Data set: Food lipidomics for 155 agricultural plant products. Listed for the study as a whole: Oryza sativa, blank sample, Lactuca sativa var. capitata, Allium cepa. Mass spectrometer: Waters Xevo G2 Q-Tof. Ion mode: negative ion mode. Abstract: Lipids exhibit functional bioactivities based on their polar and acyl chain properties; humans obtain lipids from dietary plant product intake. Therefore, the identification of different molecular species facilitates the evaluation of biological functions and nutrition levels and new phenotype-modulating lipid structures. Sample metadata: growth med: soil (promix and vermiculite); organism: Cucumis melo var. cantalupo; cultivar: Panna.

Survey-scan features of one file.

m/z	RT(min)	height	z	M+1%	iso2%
124.0494	6.94	2.2e2	-	-	-
162.8925	6.94	2.2e2	-	-	-
1419.9146	6.94	3.0e2	-	-	-
139.0045	6.94	2.4e2	-	-	-
1468.9349	6.95	3.0e2	-	-	-
697.4817	6.95	2.7e2	-	-	-
766.6893	6.95	2.2e2	-	-	-
123.0566	6.95	3.5e2	-	-	-
694.4527	6.95	4.6e2	-	-	-
101.9348	6.95	3.8e2	-	-	-
199.8042	6.96	5.6e2	-	-	-
938.5392	6.96	4.6e2	-	-	-
692.4319	6.96	3.5e2	-	-	-
1010.7817	6.96	3.1e2	-	-	-
106.0410	6.96	2.5e2	-	-	-
865.6294	6.96	2.5e2	-	-	-
322.7185	6.97	4.0e2	-	-	-
882.6857	6.98	3.7e2	-	-	-
187.9483	6.98	2.8e2	-	-	-
159.9750	6.98	2.9e2	-	-	-
695.4643	6.99	6.2e2	-	-	-
802.5627	6.99	2.8e2	-	-	-
134.8922	6.99	2.4e2	-	-	-
148.0518	6.99	2.3e2	-	-	-
894.7058	6.99	3.4e2	-	-	-
136.0494	6.99	2.4e2	-	-	-
1444.9355	7.00	3.4e2	-	-	-
324.7083	7.00	3.2e2	-	-	-
883.6965	7.01	6.0e2	-	-	-
1420.9322	7.01	3.5e2	-	-	-
672.4627	7.01	3.2e2	-	-	-
800.5404	7.01	2.7e2	-	-	-
221.8433	7.01	2.5e2	-	-	-
320.7187	7.01	3.4e2	-	-	-
505.4999	7.01	2.2e2	-	-	-
734.4560	7.01	2.1e2	-	-	-
732.4474	7.02	2.4e2	-	-	-
221.8401	7.02	2.3e2	-	-	-
162.8920	7.02	2.0e2	-	-	-
101.9353	7.02	4.1e2	-	-	-
754.4393	7.02	3.5e2	-	-	-
219.8473	7.03	3.0e2	-	-	-
1395.9282	7.03	3.4e2	-	-	-
694.4594	7.03	3.2e2	-	-	-
137.0363	7.03	2.2e2	-	-	-
1421.9409	7.04	5.7e2	-	-	-
142.8838	7.04	4.2e2	-	-	-
884.6830	7.04	2.9e2	-	-	-
219.8430	7.04	2.4e2	-	-	-
144.8815	7.04	5.6e2	-	-	-
148.0498	7.04	2.0e2	-	-	-
939.5406	7.04	1.9e2	-	-	-
1422.9695	7.05	2.6e2	-	-	-
692.4299	7.05	2.4e2	-	-	-
1446.9440	7.05	4.2e2	-	-	-
255.8225	7.06	3.8e2	-	-	-
134.0353	7.06	3.1e2	-	-	-
672.4659	7.06	3.2e2	-	-	-
146.9685	7.06	2.0e2	-	-	-
299.2023	7.07	5.2e2	-	-	-
106.0409	7.07	2.8e2	-	-	-
1396.9192	7.07	2.2e2	-	-	-
187.9398	7.07	2.0e2	-	-	-
756.4636	7.07	3.5e2	-	-	-
1422.9516	7.07	3.4e2	-	-	-
767.4183	7.07	3.2e2	-	-	-
691.4427	7.08	4.8e2	-	-	-
219.8470	7.08	2.5e2	-	-	-
696.4710	7.08	2.1e2	-	-	-
1448.9628	7.08	4.1e2	-	-	-
734.4532	7.08	2.8e2	-	-	-
951.5091	7.08	2.4e2	-	-	-
136.0512	7.08	4.5e2	-	-	-
142.8812	7.08	3.0e2	-	-	-
732.4460	7.09	3.0e2	-	-	-
670.4567	7.09	5.6e2	-	-	-
937.5330	7.09	4.3e2	-	-	-
101.9330	7.09	3.4e2	-	-	-
573.5332	7.09	3.4e2	-	-	-
1448.9828	7.09	3.3e2	-	-	-
144.8816	7.10	4.0e2	-	-	-
1449.9559	7.10	2.7e2	-	-	-
124.0496	7.10	2.0e2	-	-	-
793.6152	7.11	3.1e2	-	-	-
1038.8021	7.11	2.4e2	-	-	-
1443.9236	7.11	2.4e2	1	94	-
107.0245	7.11	2.1e2	-	-	-
1446.9419	7.11	4.0e2	-	-	-
938.5348	7.11	3.2e2	-	-	-
733.4468	7.11	2.5e2	-	-	-
1449.9785	7.11	2.5e2	-	-	-
221.8404	7.12	3.1e2	-	-	-
692.4411	7.12	3.0e2	-	-	-
187.9474	7.12	2.1e2	-	-	-
795.6196	7.13	4.9e2	-	-	-
882.7118	7.13	3.8e2	-	-	-
144.9238	7.13	2.3e2	-	-	-
318.7161	7.13	3.8e2	-	-	-
101.9341	7.13	2.6e2	-	-	-
562.5261	7.13	2.2e2	-	-	-
682.5556	7.14	6.2e2	-	-	-
123.0546	7.14	2.0e2	-	-	-
695.4625	7.14	6.8e2	-	-	-
299.1985	7.14	6.1e2	-	-	-
1447.9439	7.14	5.7e2	-	-	-
219.8511	7.14	3.7e2	-	-	-
697.4784	7.14	3.0e2	-	-	-
257.8233	7.14	2.1e2	-	-	-
1447.9595	7.15	6.5e2	-	-	-
694.4550	7.15	3.6e2	-	-	-
1395.9031	7.15	3.3e2	-	-	-
144.8868	7.16	5.5e2	-	-	-
1421.9478	7.16	4.5e2	-	-	-
1445.9555	7.16	3.6e2	1	88	-
199.8060	7.16	4.2e2	-	-	-
320.7160	7.16	3.4e2	-	-	-
139.0029	7.16	2.0e2	-	-	-
137.0323	7.16	3.2e2	-	-	-
796.6233	7.16	3.2e2	-	-	-
756.4509	7.16	3.1e2	-	-	-
134.0360	7.16	2.5e2	-	-	-
493.5000	7.17	4.6e2	-	-	-
1448.9485	7.17	4.3e2	-	-	-
673.4755	7.17	4.6e2	-	-	-
148.0526	7.17	2.3e2	-	-	-
795.6301	7.18	5.8e2	-	-	-
1441.8937	7.18	4.0e2	-	-	-
939.5480	7.18	2.3e2	-	-	-
146.9656	7.19	3.3e2	-	-	-
1423.9393	7.19	3.0e2	-	-	-
938.5301	7.19	2.5e2	-	-	-
1448.9653	7.20	4.7e2	-	-	-
299.2016	7.20	4.6e2	-	-	-
697.4761	7.20	2.8e2	-	-	-
1422.9572	7.20	2.3e2	-	-	-
694.4522	7.21	5.4e2	-	-	-
1444.9153	7.21	2.7e2	-	-	-
300.2041	7.21	2.0e2	-	-	-
144.8824	7.21	5.3e2	-	-	-
123.0550	7.21	2.4e2	-	-	-
142.8794	7.22	4.4e2	-	-	-
695.4583	7.23	5.1e2	1	49	-
144.8862	7.23	2.4e2	-	-	-
818.5929	7.23	2.4e2	-	-	-
732.4440	7.23	4.1e2	-	-	-
219.8453	7.23	3.0e2	-	-	-
201.9582	7.23	2.7e2	-	-	-
561.5280	7.24	7.3e2	-	-	-
695.4648	7.25	6.9e2	1	36	-
322.7180	7.25	3.9e2	-	-	-
106.0406	7.25	2.7e2	-	-	-
142.8839	7.25	2.1e2	-	-	-
692.4393	7.26	4.9e2	-	-	-
187.9424	7.26	2.2e2	-	-	-
732.4350	7.26	5.4e2	-	-	-
938.5438	7.27	2.8e2	-	-	-
199.8052	7.27	4.3e2	-	-	-
1447.9785	7.27	3.4e2	-	-	-
221.8408	7.28	2.4e2	-	-	-
951.4925	7.28	4.2e2	-	-	-
159.9781	7.28	2.8e2	-	-	-
695.4520	7.28	4.7e2	-	-	-
1448.9888	7.28	3.4e2	-	-	-
243.8974	7.28	2.5e2	-	-	-
136.0543	7.28	2.4e2	-	-	-
800.5561	7.28	2.1e2	-	-	-
692.4381	7.29	5.4e2	-	-	-
732.4544	7.29	3.1e2	-	-	-
1422.9716	7.29	2.3e2	-	-	-
672.4610	7.30	4.5e2	-	-	-
691.4334	7.30	7.3e2	-	-	-
299.2049	7.30	4.4e2	-	-	-
697.4779	7.30	3.1e2	-	-	-
938.5245	7.31	3.3e2	-	-	-
121.0450	7.31	3.1e2	-	-	-
672.4802	7.31	3.1e2	-	-	-
187.9421	7.31	2.0e2	-	-	-
124.0530	7.31	2.3e2	-	-	-
694.4612	7.31	3.3e2	-	-	-
136.0505	7.31	2.2e2	-	-	-
1424.9698	7.32	2.1e2	-	-	-
691.4426	7.33	6.0e2	-	-	-
199.8074	7.33	5.2e2	-	-	-
322.7103	7.33	3.7e2	-	-	-
939.5359	7.33	2.6e2	-	-	-
299.1981	7.34	2.7e2	-	-	-
182.8359	7.35	2.9e2	-	-	-
101.9289	7.35	2.8e2	-	-	-
106.0394	7.35	2.6e2	-	-	-
110.0358	7.35	2.1e2	-	-	-
1447.9701	7.35	3.8e2	1	55	82
142.8831	7.35	3.6e2	-	-	-
134.0355	7.35	2.8e2	-	-	-
937.5441	7.36	7.2e2	-	-	-
320.7236	7.36	3.4e2	-	-	-
221.8396	7.37	2.9e2	-	-	-
159.9744	7.37	3.5e2	-	-	-
162.8923	7.37	2.6e2	-	-	-
320.7175	7.38	3.3e2	-	-	-
1397.9318	7.39	1.9e2	1	126	-
